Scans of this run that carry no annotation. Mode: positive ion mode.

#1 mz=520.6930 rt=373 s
MZ	114.0903	196.1678	209.1689	210.1459	212.1788	228.1619	268.2134	273.2237	276.7267	322.2520	323.2436	324.7500	341.2474	381.2938	389.8131	417.8425	474.3760	491.3996
Abundance	1.00	0.23	0.12	0.20	0.21	0.43	0.32	0.14	0.19	0.21	0.18	0.18	0.13	0.12	0.17	0.17	0.13	0.14

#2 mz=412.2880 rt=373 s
MZ	100.1119	114.0921	115.0947	166.1226	196.1638	196.1724	210.1579	213.1927	213.2022	227.1742	228.1619	265.2269	266.2136	283.2337	283.2499	378.3274	396.3262	397.3101
Abundance	0.14	1.00	0.04	0.11	0.06	0.13	0.09	0.05	0.06	0.05	0.04	0.04	0.07	0.05	0.09	0.05	0.07	0.09

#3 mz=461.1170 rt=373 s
MZ	114.0890	129.0538	149.0233	157.0498	189.0576	207.0645	207.0756	208.0683	215.0940	237.0722	247.0593	248.0586	255.0822	265.1079	266.1128	287.0883	287.1006	403.1008
Abundance	0.04	0.04	0.26	0.15	0.09	0.38	0.08	0.04	0.26	0.25	0.90	0.06	0.07	1.00	0.14	0.17	0.04	0.06

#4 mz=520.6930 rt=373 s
MZ	114.0914	155.1293	196.1707	209.1658	210.1457	213.1951	228.1608	268.2097	276.7300	324.7557	326.2851	340.2666	341.2460	389.8106	417.8631	435.3393	437.8479	439.3705
Abundance	1.00	0.13	0.11	0.12	0.12	0.12	0.35	0.21	0.10	0.12	0.14	0.12	0.20	0.13	0.10	0.09	0.09	0.11

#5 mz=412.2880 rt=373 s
MZ	100.1141	114.0914	114.0976	115.0956	138.1275	155.1334	166.1279	196.1685	213.1997	228.1584	228.1763	265.2299	266.2107	279.2066	283.2408	378.3169	396.3321	397.3023
Abundance	0.06	1.00	0.29	0.12	0.04	0.04	0.07	0.10	0.06	0.08	0.04	0.09	0.10	0.06	0.04	0.06	0.06	0.10

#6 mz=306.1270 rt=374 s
MZ	91.0545	93.0699	103.0552	118.0658	119.0489	120.0810	121.0862	123.0453	130.0660	132.0815	136.0754	142.0671	158.0610	165.0532	177.1036	182.1543	186.0580	203.0821
Abundance	0.10	0.05	0.12	0.11	0.08	1.00	0.05	0.10	0.08	0.16	0.10	0.05	0.05	0.05	0.06	0.08	0.06	0.16

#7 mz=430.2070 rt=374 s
MZ	103.0536	114.0922	118.0630	120.0811	121.0856	146.0613	147.1197	165.1336	182.1544	183.1692	203.0823	210.1509	221.0912	267.1266	276.1305	305.1574	357.6598	371.6560
Abundance	0.04	0.06	0.03	1.00	0.05	0.12	0.03	0.03	0.37	0.02	0.03	0.08	0.05	0.04	0.07	0.03	0.05	0.04

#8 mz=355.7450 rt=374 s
MZ	93.0730	100.1152	114.0918	138.1298	141.1297	164.1434	166.1211	166.1296	167.1268	196.1707	209.1672	213.1984	227.1741	265.2313	266.2109	266.2292	338.2685	338.2786
Abundance	0.16	0.25	1.00	0.10	0.11	0.09	0.18	0.14	0.10	0.22	0.21	0.10	0.14	0.29	0.25	0.08	0.09	0.16

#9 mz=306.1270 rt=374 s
MZ	91.0544	93.0705	103.0549	107.0868	118.0659	119.0496	120.0818	121.0868	123.0449	130.0681	132.0814	135.1186	136.0729	136.0809	158.0605	165.0554	177.1029	203.0829
Abundance	0.13	0.05	0.09	0.07	0.11	0.07	1.00	0.09	0.07	0.08	0.17	0.04	0.08	0.07	0.05	0.08	0.08	0.20

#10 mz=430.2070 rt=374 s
MZ	103.0559	107.0542	114.0926	118.0636	120.0814	121.0895	146.0612	182.1553	221.0873	221.0987	267.1234	276.1311	281.1259	338.6602	347.1583	357.6632	358.1651	371.6618
Abundance	0.09	0.05	0.05	0.05	1.00	0.04	0.09	0.35	0.05	0.08	0.07	0.12	0.04	0.09	0.05	0.09	0.06	0.05

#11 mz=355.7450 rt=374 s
MZ	100.1102	100.1161	113.1141	114.0917	115.0920	135.0858	138.1275	139.1291	166.1263	174.0603	196.1707	209.1632	227.1898	266.2192	267.2249	320.2576	320.2732	326.2818
Abundance	0.10	0.09	0.09	1.00	0.10	0.08	0.32	0.09	0.39	0.08	0.18	0.16	0.10	0.11	0.07	0.12	0.07	0.08

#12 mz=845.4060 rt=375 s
MZ	845.4058	845.6094
Abundance	1.00	0.80

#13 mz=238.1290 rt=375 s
MZ	180.0812	181.0850	181.0926	182.0990	194.0957	195.1069	196.1109	222.1291	223.1358	224.1431
Abundance	1.00	0.12	0.05	0.05	0.15	0.05	0.05	0.26	0.62	0.07

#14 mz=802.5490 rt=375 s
MZ	802.0156	802.0500	802.3176	802.3957	802.4409	802.4855	802.5529
Abundance	0.01	0.01	0.01	0.01	0.01	0.01	1.00

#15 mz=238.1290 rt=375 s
MZ	180.0814	181.0853	194.0985	195.1030	208.1128	209.1185	222.1289	223.1368	224.1413
Abundance	1.00	0.25	0.11	0.07	0.11	0.04	0.22	0.62	0.06

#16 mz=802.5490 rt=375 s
MZ	802.0363	802.0632	802.3096	802.3929	802.4432	802.5520
Abundance	0.01	0.01	0.01	0.01	0.01	1.00

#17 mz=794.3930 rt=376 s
MZ	146.0585	238.1793	238.1878	239.1911	247.1090	265.1185	266.1765	267.1813	392.1541	410.1714	411.1739	511.2187	512.2228	529.2304	530.2211	530.2421	776.3878	794.4004
Abundance	0.06	0.10	0.04	0.07	0.54	0.06	0.61	0.07	0.04	0.37	0.05	0.42	0.15	1.00	0.10	0.13	0.05	0.14

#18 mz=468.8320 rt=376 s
MZ	100.1119	114.0921	155.1286	166.1279	196.1686	210.1447	210.1569	213.1975	227.1763	228.1614	266.2070	266.2201	279.2071	296.2421	378.3130	379.3055	396.3191	397.3097
Abundance	0.06	1.00	0.07	0.12	0.19	0.09	0.08	0.10	0.08	0.15	0.08	0.05	0.10	0.12	0.09	0.07	0.09	0.24

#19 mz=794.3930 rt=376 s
MZ	146.0611	167.1184	238.1809	247.1085	248.1092	266.1770	267.1806	365.1569	392.1593	410.1704	411.1726	511.2191	511.2407	512.2314	522.0072	529.2329	530.2335	794.4047
Abundance	0.08	0.04	0.11	0.33	0.05	0.52	0.07	0.03	0.07	0.25	0.05	0.42	0.09	0.11	0.04	1.00	0.27	0.10

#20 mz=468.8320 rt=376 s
MZ	100.1134	114.0924	166.1230	196.1697	210.1519	213.1983	227.1779	265.2331	266.2169	279.2151	283.2397	296.2381	296.2512	296.7479	341.2463	378.3112	379.3001	397.3058
Abundance	0.07	1.00	0.10	0.25	0.14	0.09	0.06	0.08	0.09	0.07	0.06	0.07	0.12	0.12	0.08	0.10	0.10	0.18

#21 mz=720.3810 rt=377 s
MZ	138.0891	146.0611	220.1705	238.1803	239.1868	266.1760	274.1193	292.1316	293.1101	310.1412	310.1753	410.1768	411.2296	438.1661	455.1922	456.1939	685.3355	702.3526
Abundance	0.03	0.03	0.02	0.46	0.04	0.04	0.15	0.03	0.03	0.05	0.17	0.03	0.10	0.03	1.00	0.18	0.02	0.04

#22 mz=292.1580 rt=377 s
MZ	69.0773	91.0567	95.0861	109.0988	111.0508	119.0847	119.0890	145.0275	156.1038	186.0812	189.1264	205.1049	208.1298	212.1277	215.0706	219.0939	235.1278	274.1803
Abundance	0.50	0.48	0.52	0.76	0.60	1.00	0.52	0.46	0.46	0.87	0.43	0.56	0.43	0.56	0.44	0.91	0.46	0.49

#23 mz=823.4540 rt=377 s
MZ	146.0592	411.2257	556.2407	556.2772	655.3469	805.4506	806.4573	823.4605
Abundance	0.01	0.01	0.01	0.01	0.01	0.23	0.10	1.00

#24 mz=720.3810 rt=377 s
MZ	138.0914	238.1806	239.1927	266.1779	274.1198	310.1729	310.1873	393.1421	411.2234	411.2426	412.2272	455.1925	455.2149	456.1988	702.3820	703.3195	704.3770	704.4067
Abundance	0.08	1.00	0.08	0.13	0.20	0.33	0.19	0.05	0.18	0.14	0.07	0.86	0.20	0.30	0.08	0.07	0.09	0.25

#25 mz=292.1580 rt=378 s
MZ	93.0724	95.0499	105.0418	111.0606	114.0945	133.1033	152.1404	158.1016	159.0766	159.1176	162.0975	172.0482	183.0153	187.0692	194.0195	218.1205	235.1321	275.1956
Abundance	0.60	0.45	0.57	0.40	0.42	0.59	0.43	0.42	0.40	0.56	0.63	1.00	0.40	0.40	0.59	0.43	0.48	0.50

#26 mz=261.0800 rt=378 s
MZ	91.0528	91.0615	95.0950	124.0954	128.0591	132.0821	145.1043	146.0650	176.9715	187.1123	201.0829	201.0906	204.0763	205.0885	219.1119	233.1201	246.0967	246.1302
Abundance	0.31	1.00	0.26	0.37	0.27	0.31	0.30	0.40	0.37	0.60	0.31	0.33	0.30	0.36	0.76	0.30	0.31	0.85

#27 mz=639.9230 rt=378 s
MZ	639.3773	639.4399	639.8701	639.9381	640.2877	640.3062	640.3399	640.3855
Abundance	0.01	0.27	0.01	1.00	0.01	0.01	0.01	0.02

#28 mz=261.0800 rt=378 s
MZ	91.0542	109.0589	110.0687	119.0907	129.0663	130.0686	148.1151	153.0184	154.1193	158.0946	159.1080	159.1174	161.1092	180.0950	185.1068	205.1643	216.0955	218.1018
Abundance	0.89	0.84	0.94	0.66	0.61	0.72	0.55	0.63	0.62	0.79	0.74	0.70	0.55	0.55	0.61	0.55	0.80	1.00

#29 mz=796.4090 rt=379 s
MZ	146.0600	222.1871	247.1076	248.1118	265.1193	268.1919	366.1663	384.1767	392.1534	410.1707	411.1746	511.2180	512.2217	514.2924	529.2292	530.2317	778.4025	796.4124
Abundance	0.08	0.04	0.53	0.05	0.08	0.09	0.07	0.06	0.07	0.39	0.07	0.47	0.11	0.04	1.00	0.28	0.09	0.19

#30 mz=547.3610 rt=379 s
MZ	483.3558
Abundance	1.00

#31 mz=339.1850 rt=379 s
MZ	107.0913	113.0692	139.1168	151.1023	164.0062	190.1418	204.1667	223.1422	240.1044	247.1875	257.1747	258.1494	265.1662	278.0974	321.2101	322.2148	322.2628	339.1823
Abundance	0.57	0.79	0.46	0.41	0.47	0.55	0.55	0.56	0.65	0.49	0.83	0.49	0.82	0.65	0.48	0.47	1.00	0.46

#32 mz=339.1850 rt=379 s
MZ	95.0912	151.0706	153.0807	169.0718	177.0916	179.1175	210.1071	210.1583	221.1225	222.0890	226.1311	240.1064	242.1360	279.1636	293.1841	293.2195	294.2269	298.1448
Abundance	0.56	0.52	0.44	0.65	0.63	0.57	0.54	0.66	0.47	0.55	0.62	0.46	0.75	0.49	0.48	0.42	1.00	0.46

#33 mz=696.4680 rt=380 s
MZ	695.3911	695.9849	696.1335	696.3061	696.3868	696.4816
Abundance	0.01	0.28	0.01	0.01	0.13	1.00

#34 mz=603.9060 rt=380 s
MZ	114.0905	179.0548	210.1501	228.1613	308.0899	408.7913	494.3300	544.3291	586.3201	586.3530
Abundance	1.00	0.61	0.47	0.45	0.43	0.48	0.49	0.46	0.44	0.84

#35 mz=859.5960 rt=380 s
MZ	858.6447	859.0950	859.3451	859.3967	859.4702	859.4989	859.5268	859.5959	859.6566	859.9711	860.0320
Abundance	0.01	0.27	0.02	0.04	0.01	0.01	0.01	1.00	0.03	0.01	0.01

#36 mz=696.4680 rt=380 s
MZ	675.4622
Abundance	1.00

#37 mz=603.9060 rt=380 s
MZ	114.0938	114.1017	128.0754	179.0480	203.1665	247.1436	322.1840	334.2306	385.1420	392.2927	440.2121	522.4037	529.2942	532.4296	546.3320	555.7309	560.0737	594.9236
Abundance	0.87	0.50	0.37	0.90	0.69	0.55	0.36	0.43	0.36	0.44	0.57	0.66	0.42	0.36	0.36	0.67	1.00	0.94

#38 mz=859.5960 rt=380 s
MZ	129.0591	369.1914	409.1738	476.2593	570.9611	607.3207	656.3066	672.9578	682.7733	692.5613	694.9423	701.2607	715.1834	761.6719	774.7673	829.3433	842.4277	859.5945
Abundance	0.01	0.01	0.01	0.01	0.01	0.01	0.01	0.01	0.01	0.01	0.01	0.01	0.01	0.01	0.01	0.01	0.01	1.00

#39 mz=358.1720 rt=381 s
MZ	121.0288	121.0664	123.0447	135.0815	136.0826	165.0536	171.0804	173.0957	182.0817	185.0945	187.1103	213.0910	215.1089	217.0919	230.1196	231.1001	241.0865	259.0956
Abundance	1.00	0.08	0.09	0.65	0.06	0.15	0.11	0.17	0.06	0.06	0.26	0.57	0.21	0.07	0.11	0.07	0.28	0.32

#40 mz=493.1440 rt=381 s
MZ	149.0244	189.0548	207.0656	229.0698	265.1074	266.1108
Abundance	0.05	0.03	0.17	0.09	1.00	0.10

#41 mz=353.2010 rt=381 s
MZ	86.0981	114.0917	133.0346	138.0614	147.0802	147.1226	156.1149	165.0515	167.1174	177.0882	194.1655	223.1562	253.1300	254.2069	297.0421	297.0580	326.1712	335.2277
Abundance	0.33	0.33	0.44	0.35	0.38	0.37	0.51	0.33	0.32	0.38	0.35	0.38	0.36	0.42	1.00	0.67	0.38	0.45

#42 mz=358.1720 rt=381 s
MZ	121.0288	121.0657	123.0445	135.0812	165.0505	165.0598	171.0829	173.0971	182.0798	187.1111	199.0752	213.0910	215.1046	217.0887	230.1167	231.1024	241.0863	259.0968
Abundance	1.00	0.06	0.08	0.49	0.10	0.10	0.11	0.10	0.11	0.19	0.06	0.54	0.11	0.15	0.15	0.09	0.29	0.32

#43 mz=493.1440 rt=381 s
MZ	149.0246	207.0660	229.0665	265.1066	266.1101
Abundance	0.03	0.18	0.08	1.00	0.08

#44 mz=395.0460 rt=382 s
MZ	100.1142	114.0882	127.0130	149.0229	149.0326	171.0050	171.0148	185.0506	207.0648	208.0810	229.0455	229.0587	254.1252	255.1122	262.1870	296.2296	320.2224	378.3054
Abundance	0.06	0.17	0.07	1.00	0.22	0.33	0.11	0.05	0.45	0.08	0.39	0.17	0.05	0.05	0.05	0.04	0.05	0.07

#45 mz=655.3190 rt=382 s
MZ	120.0812	146.0602	194.0839	196.1704	224.1651	225.1691	233.0939	251.1028	252.1073	369.2188	474.2592	475.2627
Abundance	0.35	0.23	0.02	0.11	0.43	0.04	0.04	1.00	0.09	0.05	0.22	0.05

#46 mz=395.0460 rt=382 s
MZ	114.0907	114.0980	135.1151	149.0233	150.0269	166.1336	171.0075	196.1859	207.0669	213.1948	229.0486	229.0586	230.0570	274.1712	279.0524	315.1896	336.1644	378.2532
Abundance	0.08	0.05	0.04	1.00	0.09	0.07	0.51	0.06	0.49	0.04	0.30	0.08	0.07	0.04	0.05	0.04	0.05	0.05

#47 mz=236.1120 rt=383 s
MZ	205.0889	206.1014	208.1123	220.1134	221.1207	222.1234	234.1296
Abundance	0.04	0.08	0.04	0.15	1.00	0.09	0.08

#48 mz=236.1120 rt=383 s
MZ	206.0981	220.1128	221.1206	222.1251	234.1248
Abundance	0.06	0.17	1.00	0.10	0.05

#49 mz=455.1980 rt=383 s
MZ	100.1109	114.0919	118.0632	135.0806	146.0608	166.1260	171.1019	211.0941	212.0946	212.1027	235.1737	245.1400	245.1525	267.1208	268.1248	273.0888	292.1334	437.3414
Abundance	0.05	0.15	0.05	0.04	0.17	0.04	0.15	1.00	0.04	0.05	0.04	0.19	0.04	0.96	0.10	0.11	0.08	0.03

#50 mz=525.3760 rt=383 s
MZ	114.0914	196.1684	209.1647	210.1532	266.2114	268.2161	277.1475	296.2477	296.7476	324.7621	325.2615	359.7815	368.2890	378.3131	379.3044	397.3039	424.8398	435.3362
Abundance	1.00	0.19	0.17	0.40	0.15	0.23	0.13	0.27	0.13	0.15	0.14	0.15	0.19	0.17	0.17	0.16	0.22	0.15

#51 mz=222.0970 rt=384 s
MZ	93.0737	165.0668	165.0763	166.0812	179.0843	179.0905	191.0767	206.0951	206.1050	207.1032	207.1119	208.1130	220.1212
Abundance	0.04	0.04	0.11	0.09	0.04	0.05	0.10	0.13	0.13	1.00	0.40	0.08	0.09

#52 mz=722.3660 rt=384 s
MZ	146.0612	268.1904	274.1182	292.1299	293.1141	310.1393	455.1920	456.1948	722.3730
Abundance	0.03	0.02	0.15	0.03	0.03	0.06	1.00	0.23	0.04

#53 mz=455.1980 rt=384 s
MZ	100.1153	114.0929	118.0650	125.0967	146.0608	163.0854	171.1016	171.1104	211.0944	212.0957	245.1382	267.1201	268.1267	273.0809	273.0919	292.1385	293.1132	437.3453
Abundance	0.03	0.10	0.06	0.04	0.18	0.03	0.15	0.04	0.96	0.05	0.15	1.00	0.10	0.03	0.08	0.04	0.04	0.03

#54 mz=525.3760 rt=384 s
MZ	114.0926	210.1483	228.1636	245.1923	266.2146	268.2240	284.2247	322.2443	323.2520	324.2649	324.7526	325.2714	326.2876	341.2463	359.7775	397.3074	424.8311	491.4002
Abundance	1.00	0.15	0.21	0.15	0.25	0.14	0.13	0.15	0.13	0.15	0.20	0.12	0.13	0.21	0.13	0.18	0.22	0.16

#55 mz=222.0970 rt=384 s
MZ	97.9685	107.0844	115.0599	161.0930	165.0703	166.0764	179.0791	179.0921	191.0732	192.0815	194.0972	206.0954	206.1086	207.1056	208.1026	208.1185	216.9878	220.1115
Abundance	0.04	0.05	0.05	0.04	0.11	0.06	0.08	0.05	0.05	0.03	0.05	0.24	0.05	1.00	0.10	0.06	0.04	0.11

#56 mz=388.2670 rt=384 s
MZ	72.0806	100.1134	114.0913	114.1014	126.0636	133.1042	146.0607	148.1215	166.1264	196.1675	196.1756	263.1009	265.2258	266.2209	269.1964	283.2418	332.7947	371.2743
Abundance	0.07	0.09	1.00	0.14	0.11	0.10	0.17	0.10	0.09	0.08	0.15	0.08	0.10	0.10	0.07	0.10	0.10	0.08

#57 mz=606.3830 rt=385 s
MZ	201.1051	207.0595	294.7867	355.1859	441.3055	460.1666	528.0598	534.8918
Abundance	0.94	0.74	0.81	0.90	0.74	0.76	0.72	1.00

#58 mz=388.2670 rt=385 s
MZ	84.0811	100.1179	114.0927	115.0917	118.0655	148.1208	166.1288	167.1306	196.1732	211.1578	213.2030	217.0788	219.1119	228.1616	236.1227	265.2257	292.0834	326.2762
Abundance	0.13	0.19	1.00	0.09	0.08	0.07	0.13	0.07	0.28	0.10	0.15	0.08	0.08	0.12	0.08	0.10	0.08	0.09

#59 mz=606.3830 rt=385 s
MZ	135.0811	148.0843	183.1309	190.1272	193.0616	268.2222	290.2778	318.2540	452.2429	471.7068	504.5695	521.4022	533.8960	546.7326	565.3465	589.2685	589.3250	597.8655
Abundance	0.44	0.47	0.52	0.67	0.43	1.00	0.47	0.37	0.38	0.57	0.51	0.79	0.47	0.74	0.39	0.48	0.44	0.61

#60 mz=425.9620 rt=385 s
MZ	98.1001	100.1121	114.0921	115.0997	138.1261	166.1228	196.1716	208.1851	210.1507	212.1718	213.1987	214.1974	227.1779	256.7477	266.2112	268.2129	279.1999	296.2440
Abundance	0.08	0.19	1.00	0.07	0.07	0.10	0.14	0.07	0.12	0.06	0.08	0.07	0.14	0.08	0.07	0.08	0.06	0.07

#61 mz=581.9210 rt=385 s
MZ	114.0912	210.1528	266.2223	268.2129	324.7560	396.3123	397.3105	435.3438	442.6840	481.3733	481.8669	481.8858	482.3592	572.4451	572.9426	573.4174	573.4352	581.9244
Abundance	1.00	0.73	0.28	0.38	0.34	0.28	0.53	0.35	0.43	0.37	0.63	0.39	0.35	0.26	0.46	0.29	0.29	0.45

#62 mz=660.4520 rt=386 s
MZ	129.0741	196.1811	268.1991	352.7883	373.1783	374.1779	397.3331	405.2756	425.3295	431.2863	472.2895	481.8643	532.3682	545.4079	553.9096	554.4209	575.7870	644.2557
Abundance	0.47	0.37	0.49	0.77	0.40	0.37	0.32	0.34	0.35	0.48	0.32	0.37	0.42	1.00	0.39	0.69	0.33	0.34

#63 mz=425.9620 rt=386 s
MZ	100.1142	114.0908	115.0943	155.1303	166.1194	182.1524	196.1680	196.1793	209.1664	210.1485	213.1900	213.2003	220.1845	226.1939	227.1815	265.2240	266.2110	303.7338
Abundance	0.14	1.00	0.08	0.11	0.12	0.09	0.26	0.10	0.14	0.13	0.08	0.12	0.13	0.08	0.13	0.09	0.11	0.08

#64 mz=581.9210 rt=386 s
MZ	114.0935	210.1538	228.1595	266.2195	268.2170	324.7617	368.2953	387.3149	397.3072	409.3344	424.8334	425.3320	437.3658	439.3576	510.3918	573.4331	573.9344	574.4253
Abundance	1.00	0.38	0.28	0.27	0.30	0.26	0.19	0.19	0.24	0.24	0.20	0.29	0.18	0.18	0.41	0.35	0.30	0.18

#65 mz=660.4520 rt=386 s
MZ	99.0500	157.0593	177.0881	258.2071	349.2284	385.1985	410.2921	431.3340	481.3694	486.8386	488.8480	562.4092	581.9438	588.4644	615.2152	642.7935	644.2668	651.9788
Abundance	0.55	0.48	0.43	0.41	0.64	0.41	0.49	0.40	0.49	0.40	0.48	0.99	0.57	0.77	0.64	0.58	0.49	1.00

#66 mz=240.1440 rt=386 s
MZ	182.1008	184.1103	184.1184	185.1209	195.1057	196.1123	197.1194	210.1279	211.1317	224.1436	225.1509
Abundance	0.04	0.06	0.07	0.03	0.02	0.04	0.03	1.00	0.13	0.12	0.11

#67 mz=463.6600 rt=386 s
MZ	100.1120	114.0922	155.1325	196.1717	209.1641	210.1447	227.1875	266.2223	269.2223	291.2104	310.9102	352.7926	353.2973	361.3138	378.2003	379.2818	405.1872	417.8407
Abundance	0.10	1.00	0.18	0.12	0.10	0.11	0.19	0.13	0.08	0.08	0.09	0.12	0.11	0.15	0.10	0.08	0.08	0.08

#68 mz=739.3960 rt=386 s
MZ	185.1452	381.3031	421.1565	500.3005	504.3241	514.3024	548.7245	606.1642	612.3443	666.0140	673.7001	674.4670	682.2365	690.2236	721.2921	721.3527	722.3634	732.0270
Abundance	0.69	0.50	0.70	0.47	0.62	0.69	0.51	0.52	0.51	0.60	0.49	0.48	0.72	1.00	0.56	0.48	0.54	0.65

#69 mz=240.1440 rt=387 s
MZ	157.0900	172.1180	182.0974	184.1120	185.1217	196.1128	198.1282	210.1278	211.1334	224.1389	224.1515	225.1437	225.1567	238.1561
Abundance	0.04	0.02	0.04	0.06	0.02	0.06	0.04	1.00	0.20	0.05	0.06	0.05	0.07	0.03

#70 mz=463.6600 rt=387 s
MZ	114.0910	155.1323	166.1226	166.1335	196.1729	209.1662	210.1467	220.1851	251.0988	266.2093	268.2144	322.2557	323.2336	333.2686	333.7945	361.8044	388.1850	417.8353
Abundance	1.00	0.11	0.11	0.20	0.19	0.15	0.11	0.18	0.13	0.21	0.19	0.11	0.12	0.19	0.16	0.15	0.14	0.12

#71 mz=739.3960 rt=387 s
MZ	151.1004	207.0655	253.1455	267.1652	305.1246	395.1977	454.1013	455.1831	456.1975	510.4156	620.1447	621.3281	662.3613	668.4731	721.3540	721.3809	723.3309	735.1399
Abundance	0.48	0.45	0.47	0.34	0.46	0.41	0.48	0.48	0.35	0.50	0.34	0.37	0.50	0.43	0.44	0.50	0.40	1.00

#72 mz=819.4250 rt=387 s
MZ	274.1186	407.1905	413.2440	437.1814	438.1849	552.2443	553.2467	704.3635	705.3685	801.4188	802.4171	819.4269
Abundance	0.06	0.02	0.02	0.32	0.05	1.00	0.32	0.08	0.03	0.03	0.03	0.14

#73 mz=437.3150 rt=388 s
MZ	107.0862	119.0897	121.1062	133.1021	135.1163	145.1046	147.1173	159.1167	185.1329	225.1642	239.1793	241.1993	255.2117	267.2127	283.2060	379.3036	419.3327	420.3361
Abundance	0.24	0.16	0.18	0.27	0.23	0.19	0.24	0.26	0.15	0.16	0.18	0.24	0.17	0.17	0.25	0.47	1.00	0.57

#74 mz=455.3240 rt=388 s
MZ	105.0682	114.0862	114.0916	121.1006	123.1192	133.1046	147.1170	166.1300	189.1618	269.1950	361.2967	379.3070	407.3315	419.3393	420.3360	437.3411	437.3565	438.3472
Abundance	0.14	0.14	0.31	0.25	0.19	0.19	0.13	0.14	0.17	0.16	0.15	0.18	0.15	0.21	0.21	1.00	0.32	0.35

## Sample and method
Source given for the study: cover crops
Preparation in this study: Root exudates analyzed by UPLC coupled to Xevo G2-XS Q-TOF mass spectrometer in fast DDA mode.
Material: root exudate
Dataset: CoverCrop RootExudates LCMS/MS DDA
